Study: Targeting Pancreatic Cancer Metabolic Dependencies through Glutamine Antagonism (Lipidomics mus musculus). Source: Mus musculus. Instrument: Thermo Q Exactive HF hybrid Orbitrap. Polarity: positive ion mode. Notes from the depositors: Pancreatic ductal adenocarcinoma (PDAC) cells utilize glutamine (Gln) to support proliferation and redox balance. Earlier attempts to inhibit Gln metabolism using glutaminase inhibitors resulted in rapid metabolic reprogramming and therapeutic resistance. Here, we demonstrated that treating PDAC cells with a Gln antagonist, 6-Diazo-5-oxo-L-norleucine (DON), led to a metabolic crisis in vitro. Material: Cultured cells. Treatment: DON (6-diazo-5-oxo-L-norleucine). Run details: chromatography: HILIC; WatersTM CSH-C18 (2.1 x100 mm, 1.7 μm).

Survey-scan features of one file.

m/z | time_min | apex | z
424.267 | 5.44 | 5.0e4 | -
350.206 | 5.44 | 4.6e4 | -
464.350 | 5.44 | 4.4e4 | -
358.243 | 5.44 | 4.2e4 | -
521.118 | 5.44 | 4.2e4 | -
479.327 | 5.44 | 4.2e4 | -
355.149 | 5.44 | 3.9e4 | -
435.212 | 5.44 | 3.7e4 | -
556.893 | 5.44 | 3.6e4 | -
698.255 | 5.44 | 3.4e4 | -
351.128 | 5.46 | 1.0e5 | -
685.465 | 5.46 | 1.0e5 | -
533.885 | 5.46 | 9.1e4 | -
510.413 | 5.46 | 8.8e4 | -
370.318 | 5.46 | 7.8e4 | -
475.301 | 5.46 | 5.9e4 | -
753.513 | 5.46 | 5.6e4 | -
538.145 | 5.46 | 5.5e4 | -
531.890 | 5.46 | 3.5e4 | -
597.937 | 5.48 | 1.1e5 | 1
535.884 | 5.48 | 6.2e4 | -
494.360 | 5.48 | 5.6e4 | -
371.163 | 5.48 | 2.1e4 | -
679.364 | 5.53 | 1.3e5 | 1
451.389 | 5.53 | 1.3e5 | 1
621.311 | 5.53 | 1.3e5 | 1
638.337 | 5.53 | 1.2e5 | 1
509.443 | 5.53 | 4.4e4 | -
708.415 | 5.53 | 4.1e4 | 1
643.293 | 5.53 | 3.6e4 | -
722.431 | 5.53 | 3.4e4 | -
473.371 | 5.53 | 2.1e4 | -
450.341 | 5.55 | 1.8e4 | -
810.529 | 5.59 | 4.7e4 | 1
815.484 | 5.59 | 2.8e4 | 1
837.465 | 5.59 | 1.6e4 | 1
379.318 | 5.61 | 4.0e4 | 1
425.374 | 5.61 | 1.5e4 | 1
593.942 | 5.66 | 4.3e4 | 1
574.911 | 5.66 | 2.9e4 | -
553.894 | 5.66 | 2.8e4 | -
593.906 | 5.66 | 2.6e4 | -
554.906 | 5.66 | 2.5e4 | -
534.886 | 5.66 | 2.4e4 | -
531.890 | 5.66 | 2.1e4 | -
551.896 | 5.66 | 1.6e4 | -
576.910 | 5.66 | 1.5e4 | -
579.909 | 5.66 | 1.3e4 | -
399.358 | 5.68 | 1.2e4 | -
412.390 | 5.70 | 2.2e4 | -
860.544 | 5.70 | 1.2e4 | 1
376.318 | 5.72 | 9.0e4 | 1
436.400 | 5.72 | 7.7e4 | 1
425.446 | 5.74 | 1.0e5 | 1
467.432 | 5.74 | 7.1e4 | 1
675.677 | 5.74 | 4.8e4 | -
457.329 | 5.74 | 3.3e4 | 1
439.462 | 5.74 | 3.3e4 | 1
454.368 | 5.74 | 1.6e4 | -
496.484 | 5.74 | 1.6e4 | -
431.361 | 5.74 | 1.3e4 | -
401.351 | 5.74 | 1.2e4 | -
411.431 | 5.77 | 1.9e4 | -
477.405 | 5.77 | 1.7e4 | -
376.298 | 5.77 | 1.3e4 | -
886.560 | 5.81 | 1.3e4 | 1
386.342 | 5.85 | 5.6e4 | 1
441.334 | 5.85 | 3.3e4 | 1
674.476 | 5.85 | 2.5e4 | -
383.331 | 5.85 | 1.2e4 | 1
743.241 | 5.90 | 1.6e4 | 1
702.214 | 5.92 | 5.1e4 | 1
507.319 | 5.94 | 1.4e5 | 1
471.248 | 5.94 | 1.3e5 | 1
918.372 | 5.94 | 2.0e4 | 1
901.346 | 5.94 | 1.8e4 | 1
536.371 | 5.94 | 1.5e4 | -
923.327 | 5.94 | 1.2e4 | -
460.363 | 5.98 | 4.3e4 | -
435.395 | 5.98 | 4.2e4 | 1
836.544 | 5.98 | 2.4e4 | 1
493.448 | 5.98 | 1.5e4 | -
841.499 | 5.98 | 1.2e4 | -
422.410 | 6.00 | 1.2e5 | 1
386.339 | 6.00 | 6.6e4 | 1
461.410 | 6.00 | 5.6e4 | 1
451.462 | 6.00 | 2.6e4 | 1
519.463 | 6.00 | 2.0e4 | -
533.885 | 6.03 | 8.9e4 | 1
593.906 | 6.03 | 4.3e4 | -
593.943 | 6.03 | 3.3e4 | -
574.911 | 6.03 | 2.9e4 | -
554.906 | 6.03 | 1.8e4 | -
551.896 | 6.03 | 1.6e4 | -
579.908 | 6.03 | 1.2e4 | -
368.425 | 6.09 | 5.8e4 | 1
356.352 | 6.13 | 4.3e4 | 1
378.334 | 6.13 | 1.6e4 | -
367.318 | 6.13 | 1.5e4 | -
593.906 | 6.13 | 1.2e4 | -
502.462 | 6.16 | 1.4e4 | -
516.478 | 6.16 | 1.2e4 | -
465.370 | 6.18 | 1.7e5 | 1
443.388 | 6.18 | 1.5e5 | 1
401.341 | 6.18 | 8.9e4 | 1
407.367 | 6.18 | 7.7e4 | 1
530.493 | 6.18 | 6.1e4 | 1
544.509 | 6.18 | 2.5e4 | -
481.344 | 6.18 | 2.1e4 | 1
580.434 | 6.18 | 1.7e4 | -
488.446 | 6.18 | 1.5e4 | -
606.450 | 6.18 | 1.3e4 | -
431.179 | 6.18 | 1.3e4 | -
385.331 | 6.22 | 1.6e4 | -
364.357 | 6.24 | 1.4e5 | 1
422.410 | 6.24 | 1.6e4 | 1
461.410 | 6.26 | 1.2e4 | -
411.246 | 6.31 | 1.9e4 | -
397.379 | 6.31 | 1.6e4 | 1
427.355 | 6.31 | 1.3e4 | -
487.232 | 6.31 | 1.2e4 | -
370.379 | 6.37 | 2.4e4 | -
674.476 | 6.37 | 2.2e4 | -
352.357 | 6.37 | 2.0e4 | -
492.404 | 6.37 | 2.0e4 | -
711.648 | 6.39 | 1.2e5 | 1
383.292 | 6.39 | 4.6e4 | 1
441.298 | 6.39 | 3.4e4 | -
443.304 | 6.39 | 2.4e4 | -
452.296 | 6.39 | 1.7e4 | -
393.334 | 6.46 | 9.5e4 | 1
824.529 | 6.55 | 1.3e4 | 1
547.472 | 6.55 | 1.2e4 | -
829.484 | 6.55 | 1.2e4 | 1
453.405 | 6.59 | 1.7e5 | 1
511.458 | 6.59 | 1.5e5 | 1
475.387 | 6.59 | 9.4e4 | 1
675.677 | 6.59 | 4.6e4 | 1
540.510 | 6.59 | 3.7e4 | 1
554.526 | 6.59 | 2.9e4 | 1
396.395 | 6.59 | 2.2e4 | 1
776.581 | 6.59 | 1.6e4 | 1
700.492 | 6.59 | 1.6e4 | 1
376.298 | 6.61 | 5.1e4 | 1
697.659 | 6.61 | 3.6e4 | 1
796.615 | 6.61 | 1.6e4 | 1
650.476 | 6.63 | 1.2e5 | 1
421.285 | 6.63 | 8.2e4 | 1
352.357 | 6.63 | 7.1e4 | 1
552.197 | 6.63 | 2.2e4 | 1
672.458 | 6.63 | 1.3e4 | -
673.529 | 6.74 | 3.1e4 | 1
368.425 | 6.83 | 7.4e4 | 1
533.885 | 6.83 | 6.4e4 | 1
593.943 | 6.83 | 2.3e4 | -
574.912 | 6.83 | 1.7e4 | -
551.896 | 6.83 | 1.2e4 | -
683.464 | 6.85 | 1.2e4 | -
402.337 | 6.87 | 1.5e4 | 1
421.285 | 6.90 | 2.1e4 | 1
550.408 | 6.92 | 2.2e4 | 1
698.474 | 6.92 | 1.9e4 | 1
812.545 | 6.92 | 1.6e4 | 1
528.426 | 6.92 | 1.6e4 | 1
752.589 | 6.92 | 1.4e4 | -
425.339 | 6.94 | 6.0e4 | 1
540.426 | 6.94 | 1.4e4 | 1
368.154 | 6.98 | 5.9e4 | 1
726.508 | 7.01 | 2.4e4 | 1
563.469 | 7.03 | 1.7e4 | 1
381.334 | 7.03 | 1.2e4 | -
874.545 | 7.05 | 3.5e4 | 1
505.416 | 7.05 | 2.0e4 | -
879.500 | 7.05 | 2.0e4 | 1
597.488 | 7.05 | 1.7e4 | 1
558.525 | 7.05 | 1.6e4 | 1
470.421 | 7.05 | 1.5e4 | 1
506.420 | 7.05 | 1.4e4 | 1
901.482 | 7.05 | 1.2e4 | 1
566.455 | 7.11 | 1.4e4 | -
776.233 | 7.11 | 1.2e4 | 1
486.503 | 7.14 | 6.3e4 | 1
843.515 | 7.16 | 9.0e4 | 1
865.497 | 7.16 | 5.7e4 | 1
385.274 | 7.16 | 3.9e4 | 1
821.533 | 7.16 | 3.7e4 | 1
612.164 | 7.16 | 1.9e4 | 1
950.475 | 7.16 | 1.6e4 | 1
495.463 | 7.18 | 8.8e4 | 1
488.395 | 7.18 | 6.5e4 | 1
524.515 | 7.18 | 2.0e4 | 1
459.392 | 7.18 | 1.7e4 | -
493.350 | 7.18 | 1.6e4 | -
538.531 | 7.18 | 1.3e4 | -
402.337 | 7.20 | 4.7e4 | 1
743.484 | 7.20 | 1.2e4 | 1
584.540 | 7.22 | 3.0e4 | 1
801.553 | 7.25 | 4.8e4 | 1
900.560 | 7.25 | 4.2e4 | 1
822.482 | 7.25 | 3.3e4 | 1
842.580 | 7.25 | 2.7e4 | 1
806.509 | 7.25 | 2.5e4 | 1
905.516 | 7.25 | 2.4e4 | 1
623.504 | 7.25 | 1.5e4 | 1
927.498 | 7.25 | 1.4e4 | 1
883.534 | 7.25 | 1.2e4 | 1
708.563 | 7.27 | 1.4e4 | -
552.197 | 7.31 | 2.8e4 | 1
479.421 | 7.35 | 5.0e4 | 1
537.474 | 7.35 | 2.3e4 | -
680.523 | 7.40 | 3.4e4 | 1
381.334 | 7.40 | 2.0e4 | 1
636.461 | 7.42 | 1.9e4 | 1
661.528 | 7.44 | 1.2e4 | -
463.426 | 7.46 | 4.7e4 | 1
521.479 | 7.46 | 1.6e4 | -
764.544 | 7.49 | 7.5e4 | 1
769.500 | 7.49 | 5.9e4 | 1
791.481 | 7.49 | 4.2e4 | 1
747.518 | 7.49 | 3.7e4 | 1
676.492 | 7.59 | 1.7e5 | 1
706.539 | 7.59 | 1.9e4 | 1
698.474 | 7.59 | 1.8e4 | 1
850.544 | 7.59 | 1.3e4 | 1
440.410 | 7.62 | 6.3e4 | 1
664.492 | 7.62 | 2.3e4 | 1
584.540 | 7.62 | 1.2e4 | 1
555.890 | 7.64 | 1.0e5 | -
533.885 | 7.64 | 5.5e4 | 1
777.233 | 7.64 | 4.0e4 | 1
554.906 | 7.64 | 3.2e4 | -
593.942 | 7.64 | 2.4e4 | -
814.560 | 7.64 | 2.2e4 | 1
598.940 | 7.64 | 1.9e4 | -
818.260 | 7.64 | 1.7e4 | 1
553.894 | 7.64 | 1.7e4 | -
382.368 | 7.64 | 1.7e4 | -
574.911 | 7.64 | 1.5e4 | -
595.942 | 7.64 | 1.4e4 | -
478.865 | 7.64 | 1.4e4 | -
531.890 | 7.64 | 1.2e4 | -
437.410 | 7.66 | 1.1e5 | 1
495.463 | 7.66 | 4.1e4 | 1
776.233 | 7.66 | 4.1e4 | -
817.259 | 7.66 | 2.1e4 | -
524.515 | 7.66 | 1.2e4 | -
752.523 | 7.68 | 6.4e4 | 1
439.462 | 7.68 | 1.5e4 | -
453.478 | 7.70 | 8.1e4 | 1
467.494 | 7.70 | 2.8e4 | 1
662.476 | 7.70 | 1.3e4 | -
840.575 | 7.77 | 2.0e4 | 1
636.497 | 7.77 | 1.8e4 | 1
845.530 | 7.77 | 1.3e4 | -
876.560 | 7.81 | 1.7e4 | -
900.560 | 7.83 | 2.6e4 | 1
905.516 | 7.83 | 1.3e4 | 1
623.504 | 7.83 | 1.2e4 | -
850.545 | 7.86 | 2.8e4 | 1
724.489 | 7.86 | 2.5e4 | 1
573.488 | 7.86 | 1.9e4 | 1
855.500 | 7.86 | 1.7e4 | 1
690.507 | 7.90 | 4.3e4 | 1
907.329 | 7.90 | 2.0e4 | 1
927.427 | 7.92 | 8.5e4 | 1
869.373 | 7.92 | 8.4e4 | 1
886.400 | 7.92 | 5.6e4 | 1
891.355 | 7.92 | 5.0e4 | 1
956.478 | 7.92 | 1.5e4 | 1
970.494 | 7.92 | 1.2e4 | -
535.350 | 7.94 | 1.2e5 | 1
499.279 | 7.94 | 8.9e4 | 1
778.539 | 7.94 | 8.6e4 | 1
593.906 | 7.94 | 2.5e4 | -
790.560 | 8.03 | 3.3e4 | 1
795.515 | 8.03 | 2.5e4 | 1
808.513 | 8.03 | 1.8e4 | -
817.497 | 8.03 | 1.7e4 | 1
773.533 | 8.03 | 1.4e4 | 1
881.516 | 8.05 | 2.5e4 | 1
926.576 | 8.05 | 2.3e4 | 1
931.531 | 8.05 | 1.5e4 | 1
876.561 | 8.07 | 3.4e4 | 1
599.504 | 8.07 | 2.2e4 | 1
903.498 | 8.07 | 1.3e4 | 1
706.539 | 8.16 | 2.5e4 | 1
662.512 | 8.16 | 1.2e4 | -
856.510 | 8.18 | 1.4e4 | -
826.545 | 8.20 | 5.9e4 | 1
549.488 | 8.20 | 5.7e4 | 1
831.500 | 8.20 | 4.3e4 | 1
834.529 | 8.20 | 3.9e4 | -
853.482 | 8.20 | 2.6e4 | 1
809.518 | 8.20 | 2.5e4 | 1
425.339 | 8.20 | 1.6e4 | -
555.890 | 8.23 | 1.5e5 | 1
597.937 | 8.23 | 1.5e5 | 1
533.885 | 8.23 | 1.0e5 | 1
578.906 | 8.23 | 8.1e4 | 1
540.462 | 8.23 | 6.8e4 | 1
593.906 | 8.23 | 6.1e4 | -
598.516 | 8.23 | 5.7e4 | 1
538.882 | 8.23 | 5.4e4 | 1
554.906 | 8.23 | 4.8e4 | -
537.915 | 8.23 | 4.7e4 | -
593.942 | 8.23 | 3.2e4 | 1
574.911 | 8.23 | 3.2e4 | 1
553.894 | 8.23 | 3.0e4 | -
562.444 | 8.23 | 2.4e4 | 1
537.952 | 8.23 | 2.1e4 | -
531.890 | 8.23 | 2.1e4 | -
891.536 | 8.23 | 1.8e4 | 1
551.896 | 8.23 | 1.8e4 | -
608.465 | 8.23 | 1.4e4 | -
869.555 | 8.25 | 2.6e4 | 1
886.581 | 8.25 | 1.3e4 | 1
728.523 | 8.33 | 1.3e5 | 1
750.505 | 8.33 | 1.5e4 | 1
881.516 | 8.38 | 1.3e5 | 1
599.503 | 8.38 | 1.1e5 | 1
903.497 | 8.38 | 7.8e4 | 1
859.534 | 8.38 | 6.4e4 | 1
988.475 | 8.38 | 1.8e4 | 1
578.905 | 8.40 | 1.2e5 | 1
535.883 | 8.40 | 1.1e5 | -
537.915 | 8.40 | 7.8e4 | -
554.906 | 8.40 | 4.9e4 | -
553.894 | 8.40 | 3.2e4 | -
619.918 | 8.40 | 3.0e4 | -
595.942 | 8.40 | 2.6e4 | -
576.910 | 8.40 | 2.1e4 | -
619.882 | 8.40 | 2.0e4 | -
1001.464 | 8.40 | 1.2e4 | -
734.497 | 8.42 | 3.4e4 | 1
852.560 | 8.44 | 1.7e5 | 1
575.503 | 8.44 | 1.2e5 | 1
857.515 | 8.44 | 1.1e5 | 1
879.497 | 8.44 | 6.3e4 | 1
835.533 | 8.44 | 5.9e4 | 1
964.475 | 8.44 | 1.7e4 | 1
804.612 | 8.53 | 2.4e4 | 1
427.378 | 8.55 | 1.7e5 | 1
485.431 | 8.55 | 7.4e4 | 1
444.405 | 8.55 | 4.3e4 | 1
449.360 | 8.55 | 3.3e4 | 1
554.906 | 8.57 | 1.3e5 | -
593.906 | 8.57 | 1.1e5 | -
553.894 | 8.57 | 9.4e4 | -
778.539 | 8.57 | 7.2e4 | 1
595.942 | 8.57 | 6.8e4 | -
593.942 | 8.57 | 6.4e4 | -
576.910 | 8.57 | 5.6e4 | -
619.919 | 8.57 | 5.1e4 | -
574.911 | 8.57 | 4.6e4 | -
531.890 | 8.57 | 3.4e4 | -
619.882 | 8.57 | 3.4e4 | -
551.895 | 8.57 | 2.7e4 | -
478.864 | 8.57 | 2.5e4 | -
552.911 | 8.57 | 2.5e4 | -
782.502 | 8.57 | 2.2e4 | 1
717.526 | 8.57 | 1.8e4 | -
754.538 | 8.60 | 1.3e5 | 1
697.526 | 8.60 | 1.1e5 | 1
395.349 | 8.60 | 1.1e5 | 1
469.365 | 8.60 | 7.6e4 | 1
784.513 | 8.60 | 2.0e4 | 1
923.496 | 8.60 | 1.4e4 | -
625.519 | 8.62 | 1.5e5 | 1
929.513 | 8.62 | 1.1e5 | 1
885.549 | 8.62 | 9.2e4 | 1
1014.491 | 8.62 | 3.4e4 | 1
776.520 | 8.62 | 1.6e4 | 1
1027.481 | 8.62 | 1.5e4 | 1
750.504 | 8.62 | 1.5e4 | 1
1049.462 | 8.62 | 1.4e4 | 1
728.523 | 8.64 | 1.3e5 | 1
760.512 | 8.66 | 5.4e4 | 1
706.538 | 8.68 | 2.4e4 | 1
782.494 | 8.70 | 2.4e4 | 1
690.507 | 8.72 | 4.0e4 | 1
928.591 | 8.72 | 2.5e4 | 1
810.528 | 8.72 | 2.4e4 | -
758.448 | 8.72 | 1.4e4 | 1
933.546 | 8.72 | 1.3e4 | 1
785.466 | 8.75 | 4.9e4 | 1
820.437 | 8.75 | 1.9e4 | -
618.513 | 8.75 | 1.2e4 | -
738.528 | 8.77 | 2.2e4 | 1
743.483 | 8.77 | 1.7e4 | 1
366.373 | 8.79 | 4.9e4 | 1
858.519 | 8.79 | 2.7e4 | 1
505.400 | 8.81 | 4.6e4 | 1
469.329 | 8.81 | 4.4e4 | 1
534.452 | 8.81 | 1.3e4 | -
854.568 | 8.83 | 1.7e4 | 1
836.541 | 8.86 | 1.6e4 | 1
826.537 | 8.86 | 1.2e4 | 1
804.554 | 8.88 | 1.0e5 | 1
554.393 | 8.90 | 2.0e4 | -
732.554 | 8.90 | 1.3e4 | 1
